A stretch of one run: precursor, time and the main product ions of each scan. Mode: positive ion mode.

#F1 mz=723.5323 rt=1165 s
m/e|rel. int.
57.0708|9
60.0564|100
60.0816|6
89.0604|8
227.2002|13
255.2316|7
283.2641|6
383.1404|9
439.2002|8
495.2653|12

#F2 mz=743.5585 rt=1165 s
m/e|rel. int.
60.0816|6
86.0970|26
87.1002|3
124.9999|16
184.0732|100
185.0767|12

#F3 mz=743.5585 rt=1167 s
m/e|rel. int.
60.0816|6
86.0970|26
87.1003|4
104.1074|2
124.9998|16
184.0731|100
185.0768|13

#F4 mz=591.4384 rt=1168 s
m/e|rel. int.
57.0706|7
71.0861|7
71.3223|100
87.5403|5
90.3586|5
92.5336|6
97.7038|13
97.7103|10
105.3281|6
232.3231|6

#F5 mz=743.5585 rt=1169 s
m/e|rel. int.
60.0816|5
71.0735|2
86.0969|27
87.1001|3
124.9999|14
184.0731|100
185.0767|14

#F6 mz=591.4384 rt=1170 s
m/e|rel. int.
55.0551|73
57.0709|100
95.0859|94
126.0926|55
142.8610|61
228.2070|71
321.3525|64

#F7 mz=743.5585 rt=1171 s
m/e|rel. int.
60.0815|7
86.0969|25
87.1000|4
104.1072|2
124.9998|15
184.0730|100
185.0767|14

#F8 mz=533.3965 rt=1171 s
m/e|rel. int.
50.0933|5
51.8309|6
65.6377|7
71.4208|100
71.8041|6
73.9271|6
83.8902|6
97.7022|11
97.7086|11

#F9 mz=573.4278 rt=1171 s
m/e|rel. int.
57.0707|44
61.0563|47
71.0861|100
81.0704|57
83.0865|42
95.0861|56
138.9133|42
235.2599|45
317.1055|47

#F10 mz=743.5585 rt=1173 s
m/e|rel. int.
60.0816|4
86.0970|26
87.1002|3
124.9999|17
184.0731|100
185.0767|12

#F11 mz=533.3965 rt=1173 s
m/e|rel. int.
57.0706|100
85.0578|61
148.1616|66
433.1541|81

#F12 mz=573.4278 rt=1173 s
m/e|rel. int.
57.0706|50
67.0550|93
81.0704|100
83.8917|40
95.0862|61
257.9709|45
434.8274|45
532.2625|52
537.2998|54
554.0419|43

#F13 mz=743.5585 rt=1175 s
m/e|rel. int.
60.0816|5
86.0970|27
87.1003|3
104.1068|2
124.9997|19
184.0730|100
185.0771|12
227.7703|2

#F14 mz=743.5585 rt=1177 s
m/e|rel. int.
60.0816|6
86.0970|26
87.1004|2
104.1068|3
125.0000|16
184.0731|100
185.0766|11
227.7567|4
454.8670|2
611.2832|2

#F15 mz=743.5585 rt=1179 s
m/e|rel. int.
60.0816|9
71.0734|5
86.0970|33
87.1003|6
125.0000|17
184.0732|100
185.0762|13
227.9036|5
342.9335|3
681.0456|4

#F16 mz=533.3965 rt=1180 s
m/e|rel. int.
55.0187|100
56.0220|11
57.0707|13
73.0291|12
89.0061|46
115.0214|28
143.0160|75
144.0191|14
248.1409|6
263.1638|44

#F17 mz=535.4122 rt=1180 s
m/e|rel. int.
54.9594|28
55.0187|100
237.3017|34
264.1667|34
296.2265|32

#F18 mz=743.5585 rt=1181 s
m/e|rel. int.
60.0815|7
81.0705|4
86.0970|29
87.1001|4
104.1074|4
124.9998|17
184.0732|100
185.0766|12
227.9112|5
369.3432|5

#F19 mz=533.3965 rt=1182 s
m/e|rel. int.
55.0187|100
57.0707|22
73.0292|8
89.0060|41
115.0213|23
143.0160|66
144.0192|15
248.1391|8
263.1637|84
281.1743|14

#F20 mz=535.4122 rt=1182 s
m/e|rel. int.
51.1766|5
55.0187|15
65.1788|6
68.1030|5
71.3650|100
76.1335|5
93.1377|5
97.7034|17
145.0108|6
196.6563|7

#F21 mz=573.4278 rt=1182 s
m/e|rel. int.
54.9251|36
57.0708|66
67.0549|57
69.0709|52
71.0864|49
81.0704|100
142.9260|47
469.0826|37
533.9611|46
550.5717|40

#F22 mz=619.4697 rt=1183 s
m/e|rel. int.
124.9288|91
136.1373|90
250.2818|100
297.3125|89
328.8498|94
420.9865|85

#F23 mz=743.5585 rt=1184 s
m/e|rel. int.
60.0817|5
71.0734|5
86.0970|26
124.9998|20
184.0731|100
185.0757|15
191.9527|5
227.9730|8
235.8935|5
373.3850|5

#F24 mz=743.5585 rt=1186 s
m/e|rel. int.
86.0970|23
125.0001|11
157.1874|7
184.0732|100
185.0763|14
227.7477|11
432.1632|6
551.5699|8

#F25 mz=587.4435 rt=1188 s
m/e|rel. int.
98.9849|95
293.7849|93
358.7727|97
402.2502|100

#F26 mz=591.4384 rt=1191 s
m/e|rel. int.
61.0358|6
71.3270|100
77.7265|6
87.9543|5
97.7078|18
97.7443|5
120.7542|6
137.3162|6
241.5169|6
267.9851|5

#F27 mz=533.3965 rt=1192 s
m/e|rel. int.
55.0187|88
57.0707|22
73.0292|18
89.0062|25
115.0220|26
120.9465|14
143.0160|57
160.9197|15
251.9173|14
263.1628|100

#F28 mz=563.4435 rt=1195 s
m/e|rel. int.
57.0165|30
57.0707|70
67.0547|31
69.0708|43
83.0860|34
95.0861|45
196.9062|32
209.1170|100

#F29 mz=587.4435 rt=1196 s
m/e|rel. int.
57.0708|7
61.9196|5
71.3461|100
81.0707|6
97.7025|11
97.7082|16
277.3900|7

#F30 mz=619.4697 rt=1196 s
m/e|rel. int.
53.9444|5
56.4802|7
71.4971|100
97.7063|20
123.1940|6
130.7574|7
178.6667|7
251.1255|8
257.3595|7

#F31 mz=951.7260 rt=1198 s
m/e|rel. int.
83.0860|54
86.0970|100
135.1626|42
146.9815|86
227.2003|48
249.9032|47
302.7081|41
415.1515|40
665.5053|45
817.4592|46

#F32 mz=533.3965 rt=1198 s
m/e|rel. int.
55.0187|45
57.0707|33
89.0060|27
123.8428|14
143.0160|34
263.1626|100
433.1541|15

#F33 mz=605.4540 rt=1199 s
m/e|rel. int.
56.0677|43
69.0706|100
81.0705|89
83.0858|43
95.0857|70
155.8284|43
338.0053|42
361.3713|48
507.4535|50

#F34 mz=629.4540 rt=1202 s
m/e|rel. int.
70.0425|34
70.9368|29
71.0328|28
121.8419|31
180.2343|29
226.0115|30
257.2770|31
373.2826|100
604.3619|35

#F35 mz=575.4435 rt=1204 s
m/e|rel. int.
94.1038|77
103.1095|95
105.0301|80
113.8923|76
140.1729|88
183.0148|80
373.4592|87
487.5064|100
496.5332|94

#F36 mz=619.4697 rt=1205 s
m/e|rel. int.
55.8741|5
71.3037|100
86.5900|5
97.7033|13
97.7094|10
174.5045|5
199.1140|6
269.3747|6
381.6052|6
567.1168|6

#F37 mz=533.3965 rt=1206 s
m/e|rel. int.
55.0187|49
57.0707|54
73.0289|27
143.0163|52
263.1641|100
369.7224|27
412.8657|25

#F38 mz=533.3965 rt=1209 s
m/e|rel. int.
55.0186|37
57.0706|30
66.9895|31
89.0060|31
143.0161|40
144.0197|24
263.1632|100
357.0796|25
437.5029|27
478.0828|26

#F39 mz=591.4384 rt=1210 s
m/e|rel. int.
57.0705|100
60.0872|82
78.9048|93
275.2518|84
500.4691|93

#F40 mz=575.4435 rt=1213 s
m/e|rel. int.
57.0709|61
67.0548|76
81.0705|77
95.0863|100
109.1020|51
320.2834|49
335.9180|61
390.1559|51
399.6704|54

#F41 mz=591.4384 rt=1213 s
m/e|rel. int.
69.0706|100
71.0862|87
95.0859|82
101.9746|65
130.1372|80
162.9312|67
172.9864|66
346.9298|69
513.8888|69
566.5694|78

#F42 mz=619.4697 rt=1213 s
m/e|rel. int.
54.0631|6
55.4763|6
70.8264|6
71.3030|100
71.3072|14
72.1772|6
90.5665|5
96.0333|6
97.7063|28
514.2396|6

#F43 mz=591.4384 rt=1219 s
m/e|rel. int.
57.0706|100
76.0439|43
79.0088|40
81.0702|100
95.0858|60
283.7667|46
387.8164|46
455.7565|42

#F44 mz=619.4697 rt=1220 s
m/e|rel. int.
67.9824|46
110.9516|41
123.9993|39
159.0428|37
222.0662|41
251.1223|46
283.2614|100
284.2657|70
313.9114|38
376.7722|40

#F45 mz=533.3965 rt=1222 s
m/e|rel. int.
52.0193|26
55.0188|35
57.0708|73
115.0222|29
263.1637|100
309.2238|33

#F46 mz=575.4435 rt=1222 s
m/e|rel. int.
55.0552|65
67.0548|89
81.0704|72
83.0865|85
95.0858|100
108.0901|61
109.1011|60
139.0014|58
153.8934|63

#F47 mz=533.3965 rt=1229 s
m/e|rel. int.
55.0187|77
57.0706|39
73.0289|34
89.0602|36
98.0268|30
143.0158|41
263.1634|100
345.8134|36
409.9361|38
442.5267|35

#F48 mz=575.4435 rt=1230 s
m/e|rel. int.
57.0707|94
67.0550|98
69.0704|83
71.0861|53
81.0703|100
95.0858|82
100.9521|45
120.8394|45
133.0021|46
163.9135|55

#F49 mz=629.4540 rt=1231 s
m/e|rel. int.
55.4775|6
63.0530|5
71.3027|100
71.6749|6
97.7032|13
97.7099|11
98.0525|5
105.5996|6
125.7151|5
150.4964|6

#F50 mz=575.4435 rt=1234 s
m/e|rel. int.
57.0707|62
67.0551|92
69.0707|53
81.0704|100
95.0858|68
99.8539|47
109.1014|51
384.1248|45
550.6652|52
560.8299|49

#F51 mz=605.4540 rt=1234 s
m/e|rel. int.
55.0550|46
67.0547|42
69.0705|100
81.0700|49
109.1022|43
159.8892|45
313.1940|50
345.8550|53
523.6678|48
588.0464|47

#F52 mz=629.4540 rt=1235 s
m/e|rel. int.
176.1712|96
199.0008|80
331.0727|92
387.2082|87
504.5629|100

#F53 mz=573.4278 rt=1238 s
m/e|rel. int.
76.9828|100
311.1285|95
367.3352|88
444.3153|99

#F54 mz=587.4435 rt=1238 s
m/e|rel. int.
64.0151|83
109.1009|100
142.8270|94
170.9024|82
469.0211|95
554.0997|86

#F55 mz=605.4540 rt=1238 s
m/e|rel. int.
57.0706|92
83.0860|49
95.0860|100
279.2498|49

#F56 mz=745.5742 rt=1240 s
m/e|rel. int.
60.0816|7
86.0969|29
124.9999|16
184.0731|100
185.0767|6

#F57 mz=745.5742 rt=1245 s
m/e|rel. int.
60.0816|5
81.0705|3
86.0969|30
95.0860|4
98.9840|2
104.1075|2
124.9997|17
184.0731|100
185.0770|9
377.2274|2

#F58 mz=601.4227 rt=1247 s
m/e|rel. int.
57.0705|100
67.0550|71
89.0602|89
90.9770|80
99.9412|68
351.1086|70

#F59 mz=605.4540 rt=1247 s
m/e|rel. int.
89.0607|100
226.1637|75
237.1094|98
598.6097|75

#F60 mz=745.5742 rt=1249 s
m/e|rel. int.
60.0815|4
86.0967|23
124.9998|12
184.0731|100
185.0757|6
202.1340|3
227.7635|4
377.2287|5
464.9171|3
476.3357|3

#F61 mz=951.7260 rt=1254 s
m/e|rel. int.
76.9656|86
186.7910|77
221.2207|82
249.2936|100
615.7596|92
651.5777|88
668.0499|91
783.5353|83
784.5060|90

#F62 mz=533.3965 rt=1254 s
m/e|rel. int.
55.0188|60
202.9982|57
263.1631|100

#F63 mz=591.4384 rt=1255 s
m/e|rel. int.
50.9966|72
51.9298|73
55.0549|77
57.0707|68
71.1015|75
81.0703|88
95.0861|100
156.0774|75
337.7417|86

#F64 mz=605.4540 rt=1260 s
m/e|rel. int.
57.0708|67
65.0852|74
81.0704|100
535.1403|76

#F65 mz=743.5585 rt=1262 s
m/e|rel. int.
69.0708|6
95.0857|7
120.0166|6
147.1164|8
161.1317|8
227.7921|12
357.2015|15
375.2137|100
438.9195|7
743.5592|13

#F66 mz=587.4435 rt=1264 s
m/e|rel. int.
56.8312|6
60.4862|6
61.3115|6
68.3827|6
71.3438|14
71.3479|100
82.8620|6
97.7025|13
97.7088|19
188.5487|6

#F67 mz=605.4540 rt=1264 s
m/e|rel. int.
57.0707|68
68.0331|44
69.0706|59
127.9892|45
136.9347|45
186.1147|44
251.0016|46
262.0384|45
316.8814|45
517.4614|100

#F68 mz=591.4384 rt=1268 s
m/e|rel. int.
57.0708|58
67.0548|75
69.0704|68
89.0603|100
128.9216|53
374.7352|54
428.3896|50
435.2565|52
512.7025|59

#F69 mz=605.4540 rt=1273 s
m/e|rel. int.
57.0707|83
69.0705|59
71.0864|48
73.0291|42
166.9220|39
258.9019|47
415.8190|44
516.7060|44
517.4619|100
552.2001|47

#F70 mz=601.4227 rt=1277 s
m/e|rel. int.
57.0707|40
67.0550|100
69.0705|66
79.0546|43
81.0705|57
89.0606|50
95.0862|86
127.1060|46
130.0598|44
387.0345|51

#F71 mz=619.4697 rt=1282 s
m/e|rel. int.
57.0706|100
71.0860|34
81.0707|31
85.1016|41
95.0857|95
109.1013|56
134.0172|36
169.1583|64
411.3484|65
423.5132|32

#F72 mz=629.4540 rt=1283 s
m/e|rel. int.
63.5704|6
68.5606|6
71.2987|15
71.3028|100
97.7088|11
109.5899|5
131.1955|5
146.8434|6
184.4753|7
429.5105|6

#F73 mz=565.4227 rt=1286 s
m/e|rel. int.
57.0706|5
281.2945|13
282.2786|100
299.3046|6
309.3258|15
310.3099|98
327.3359|3

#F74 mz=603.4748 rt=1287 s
m/e|rel. int.
57.0708|69
74.9296|47
79.0550|60
81.0706|59
83.0867|64
95.0860|100
118.9005|46
379.0773|54

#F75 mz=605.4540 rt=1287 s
m/e|rel. int.
57.0706|41
60.0487|39
67.0552|36
69.0705|80
71.0862|79
81.0703|79
83.0862|68
95.0860|100
109.1015|58
134.0679|35

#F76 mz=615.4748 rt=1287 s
m/e|rel. int.
57.0707|100
71.0396|28
85.1017|30
89.0603|53
95.0860|82
133.0860|43
169.1590|50
210.8957|34
541.4164|32

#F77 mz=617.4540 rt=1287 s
m/e|rel. int.
68.0555|67
74.9528|67
81.0704|100
270.2709|76
390.3636|77
524.2737|88

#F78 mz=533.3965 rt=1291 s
m/e|rel. int.
57.0707|100
93.0709|28
95.0858|37
263.1643|51
405.9001|25

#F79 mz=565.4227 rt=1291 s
m/e|rel. int.
57.0706|3
61.0768|3
281.2949|13
282.2786|100
299.3049|3
309.3262|16
310.3099|98
327.3371|4

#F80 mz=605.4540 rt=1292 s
m/e|rel. int.
57.0707|100
64.0063|34
67.0547|61
69.0706|68
71.0864|99
81.0706|77
93.0700|45
95.0861|77
515.6297|45

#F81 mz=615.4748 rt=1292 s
m/e|rel. int.
60.0086|49
89.0602|100
95.0865|68
247.1293|73
475.7795|58

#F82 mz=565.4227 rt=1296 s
m/e|rel. int.
57.0706|6
69.0707|4
281.2946|19
282.2786|100
299.3055|5
301.8866|4
309.3247|13
310.3100|90
327.3346|4
429.4480|4

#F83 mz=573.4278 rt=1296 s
m/e|rel. int.
57.0708|84
65.0652|82
106.9106|75
215.1570|92
235.0318|89
258.0841|79
278.1021|83
279.7188|85
403.3427|90
555.1222|100

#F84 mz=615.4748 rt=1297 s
m/e|rel. int.
57.0708|14
84.9118|60
89.0605|16
95.0865|14
247.1299|20
327.2582|17
335.1524|100
353.1632|33
358.8402|15
435.2491|14

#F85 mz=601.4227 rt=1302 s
m/e|rel. int.
89.0600|100
119.8919|47
203.8110|55
220.7593|50

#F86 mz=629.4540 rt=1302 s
m/e|rel. int.
71.3028|100
79.0547|5
97.7021|12
97.7088|17
132.2246|5
154.4541|6
205.0757|5
247.3546|5
304.2370|5

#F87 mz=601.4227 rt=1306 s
m/e|rel. int.
89.0600|73
95.0862|65
167.8495|74
289.8385|100
300.7991|60
346.4279|70
375.3359|82

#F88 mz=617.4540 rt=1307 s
m/e|rel. int.
52.0529|10
57.0707|13
86.0970|100
86.9093|25
87.1003|14
164.8496|10
260.2603|9
419.7311|11
516.3423|11

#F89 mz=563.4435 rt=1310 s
m/e|rel. int.
57.0707|69
65.9332|29
67.0550|32
107.0846|28
109.1012|37
190.1573|31
209.1167|100
235.9235|38
260.7921|32
299.7764|30

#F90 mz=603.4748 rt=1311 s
m/e|rel. int.
55.0550|52
67.0548|44
69.0707|74
81.0703|40
95.0859|100
97.1014|67
177.9221|39
183.8060|38
475.0821|40
496.8372|38

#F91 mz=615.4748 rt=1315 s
m/e|rel. int.
84.9117|100
89.0601|70
95.0858|55
226.1613|52
247.1290|98
538.6639|51

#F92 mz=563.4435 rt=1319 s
m/e|rel. int.
57.0707|90
83.0862|40
95.0856|56
107.0493|100
209.1171|51
281.1905|39
308.9452|32
335.7643|32

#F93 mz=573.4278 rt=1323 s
m/e|rel. int.
57.0708|6
60.4965|6
71.3644|100
84.7715|6
91.3175|6
97.7028|13
97.7092|11
177.9754|6
185.0704|6
234.3802|6

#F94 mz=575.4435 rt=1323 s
m/e|rel. int.
81.0704|99
111.0366|75
337.3109|81
346.0186|76
363.9911|85
516.2652|100

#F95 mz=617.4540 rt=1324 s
m/e|rel. int.
69.0703|52
81.0704|67
86.0970|100
95.0858|69
172.0156|43
289.0303|46
339.2901|93

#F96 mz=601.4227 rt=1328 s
m/e|rel. int.
51.9212|51
55.0552|57
81.0704|75
89.0602|100
95.0856|74
147.1897|55
217.9654|56
436.0487|58

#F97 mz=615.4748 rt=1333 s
m/e|rel. int.
51.0702|40
84.9115|52
89.0600|100
122.0314|43
297.2775|41
527.0614|47
596.0085|48

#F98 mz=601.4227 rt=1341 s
m/e|rel. int.
51.9575|54
57.0706|76
63.9452|66
81.0704|100
89.0601|67
183.9884|60
194.7731|54
362.2435|74

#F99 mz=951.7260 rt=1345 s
m/e|rel. int.
67.0550|65
81.0704|80
86.0964|100
95.0860|73
104.1073|60
109.1012|85
146.9817|67
188.7855|58
255.2310|66
489.1009|60

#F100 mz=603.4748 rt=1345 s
m/e|rel. int.
55.0550|65
57.0708|40
67.0550|66
69.0705|83
81.0703|85
83.0861|69
93.0702|42
95.0859|100
109.1012|64
123.1168|40

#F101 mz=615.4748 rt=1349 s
m/e|rel. int.
69.9379|28
71.0862|58
78.0334|28
81.0703|42
84.9119|48
89.0601|100
115.1397|34
316.0648|30
606.2387|34

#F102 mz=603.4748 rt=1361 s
m/e|rel. int.
55.0551|70
67.0550|51
69.0707|100
81.0703|45
83.0859|94
93.0700|46
95.0859|85
109.1013|69
123.8766|44
476.7410|43

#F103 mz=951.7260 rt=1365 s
m/e|rel. int.
67.0550|100
69.0706|73
81.0703|45
93.0698|36
95.0859|74
109.1015|52
119.0855|37
119.8985|34
617.9847|39
951.7167|37

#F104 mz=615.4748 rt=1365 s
m/e|rel. int.
57.0707|71
89.0602|100
116.9230|46
196.2319|48
335.1524|62

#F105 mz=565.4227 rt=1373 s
m/e|rel. int.
57.0708|100
67.0550|38
69.0705|44
71.0863|94
81.0706|38
95.0859|76
282.2787|64
310.3111|70
459.1547|40

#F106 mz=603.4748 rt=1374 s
m/e|rel. int.
55.0551|57
67.0548|82
69.0706|88
71.0862|52
81.0704|69
83.0860|85
95.0859|100
121.1009|64
162.0307|44
267.8358|45

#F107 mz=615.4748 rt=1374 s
m/e|rel. int.
71.0865|42
84.9119|47
89.0602|100
109.1013|49
268.7057|42
304.9216|42
551.0480|46
562.9681|45

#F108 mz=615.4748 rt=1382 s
m/e|rel. int.
57.0707|61
89.0602|100
141.0536|42
301.9052|37
380.3124|45
414.2455|46

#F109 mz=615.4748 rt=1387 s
m/e|rel. int.
51.0545|32
57.0707|100
61.0240|34
67.0549|38
71.0861|77
89.0603|70
92.9337|42
95.0860|44
255.2994|34
335.1555|39

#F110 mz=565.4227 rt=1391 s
m/e|rel. int.
57.0707|100
81.0705|58
81.0821|54
83.0864|58
95.0860|65
97.1018|56
109.1015|53
282.2774|50
310.3094|67
499.5213|53

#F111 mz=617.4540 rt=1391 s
m/e|rel. int.
57.0707|57
86.0969|100
105.9368|40
117.0105|39
269.0535|41
455.8145|46
587.0754|50
613.9285|48

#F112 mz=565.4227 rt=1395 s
m/e|rel. int.
57.0706|66
69.0706|61
71.0861|86
78.9074|46
81.0704|100
109.1012|49
112.8942|49
310.3111|54
353.9129|49

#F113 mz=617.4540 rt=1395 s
m/e|rel. int.
57.0708|41
86.0971|100
121.1234|39
287.0565|40

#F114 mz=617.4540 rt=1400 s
m/e|rel. int.
54.4774|5
71.2927|100
79.0551|5
82.3292|5
84.3502|5
86.0969|11
97.7078|16
102.1488|5
111.4450|6
116.8471|5

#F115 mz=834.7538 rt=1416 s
m/e|rel. int.
67.0549|37
69.0706|61
81.0705|65
86.0971|37
91.0580|100
95.0859|49
167.0548|60
184.0728|41
226.1383|32
399.9319|30

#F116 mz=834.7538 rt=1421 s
m/e|rel. int.
58.0847|33
67.0547|35
81.0704|40
83.0861|57
91.0578|100
95.0858|81
109.1013|39
135.1174|37
140.1009|37
184.0730|84

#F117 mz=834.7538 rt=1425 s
m/e|rel. int.
69.0706|76
81.0704|76
83.0861|70
91.0578|100
95.0859|60
167.0546|52
184.0726|66
192.1407|41
432.2396|46
560.4172|40

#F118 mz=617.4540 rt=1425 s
m/e|rel. int.
71.0862|100
73.1041|85
73.9370|92
95.0861|81
121.1606|79
335.3531|85

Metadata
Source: Homo sapiens
Instrument: Q Exactive Plus
Study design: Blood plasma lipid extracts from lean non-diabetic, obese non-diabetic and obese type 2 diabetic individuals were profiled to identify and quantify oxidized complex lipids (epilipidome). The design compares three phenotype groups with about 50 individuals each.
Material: blood plasma
Extract: MTBE/methanol
Dataset: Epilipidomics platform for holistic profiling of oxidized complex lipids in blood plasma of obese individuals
